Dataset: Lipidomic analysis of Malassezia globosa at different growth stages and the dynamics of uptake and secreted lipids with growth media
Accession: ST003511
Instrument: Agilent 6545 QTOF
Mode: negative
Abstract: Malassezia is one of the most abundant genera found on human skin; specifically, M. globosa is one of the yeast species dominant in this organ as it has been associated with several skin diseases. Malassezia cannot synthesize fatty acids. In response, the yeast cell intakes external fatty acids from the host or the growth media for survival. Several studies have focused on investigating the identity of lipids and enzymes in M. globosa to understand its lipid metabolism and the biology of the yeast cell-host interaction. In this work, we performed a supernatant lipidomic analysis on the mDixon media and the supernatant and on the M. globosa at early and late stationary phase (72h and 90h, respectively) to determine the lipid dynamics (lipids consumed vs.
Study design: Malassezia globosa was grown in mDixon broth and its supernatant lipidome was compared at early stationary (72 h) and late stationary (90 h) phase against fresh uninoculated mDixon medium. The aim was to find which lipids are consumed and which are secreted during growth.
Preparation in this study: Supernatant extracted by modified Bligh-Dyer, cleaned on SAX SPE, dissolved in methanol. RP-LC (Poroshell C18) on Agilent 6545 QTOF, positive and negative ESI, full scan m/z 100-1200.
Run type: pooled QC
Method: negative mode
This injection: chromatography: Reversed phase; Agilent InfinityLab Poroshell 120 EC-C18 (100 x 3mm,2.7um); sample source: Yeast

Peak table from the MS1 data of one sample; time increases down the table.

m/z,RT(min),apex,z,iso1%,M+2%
429.268,6.41,2.5e3,1,36,-
239.060,6.43,1.7e3,-,-,-
115.921,6.43,1.5e3,-,-,-
253.218,6.43,1.7e3,-,-,-
297.154,6.43,1.4e3,-,-,-
409.280,6.44,1.9e3,1,29,-
423.295,6.44,1.5e3,1,44,-
313.219,6.44,1.2e3,-,-,-
293.179,6.44,2.0e3,-,-,-
395.264,6.44,1.2e3,1,39,-
421.228,6.45,1.8e3,1,26,-
489.279,6.45,1.1e3,-,-,-
109.041,6.45,1.4e3,-,-,-
223.029,6.46,1.4e3,-,-,-
299.028,6.47,1.5e3,-,-,-
201.023,6.51,1.6e3,-,-,-
354.303,6.53,2.2e3,1,23,-
248.025,6.53,1.8e3,-,-,-
186.007,6.53,1.6e3,-,-,-
232.012,6.53,1.3e3,-,-,-
982.991,6.54,2.2e3,-,-,-
247.026,6.54,1.5e3,-,-,-
187.004,6.54,1.9e3,-,-,-
249.022,6.54,1.8e3,-,-,-
175.021,6.54,1.5e3,-,-,-
246.026,6.54,1.2e3,-,-,-
702.534,6.54,1.1e3,-,-,-
174.007,6.55,2.2e3,-,-,-
129.021,6.57,2.1e3,-,-,-
230.015,6.58,1.1e3,-,-,-
542.283,6.60,1.7e3,-,-,-
499.273,6.60,1.3e3,-,-,-
994.934,6.60,1.0e3,-,-,-
485.330,6.61,2.4e3,1,33,31
484.333,6.61,1.8e3,-,-,-
541.284,6.61,1.3e3,-,-,-
498.278,6.61,1.3e3,-,-,-
783.546,6.62,2.7e3,1,51,18
500.274,6.62,2.7e3,-,-,-
514.272,6.62,2.5e3,-,-,-
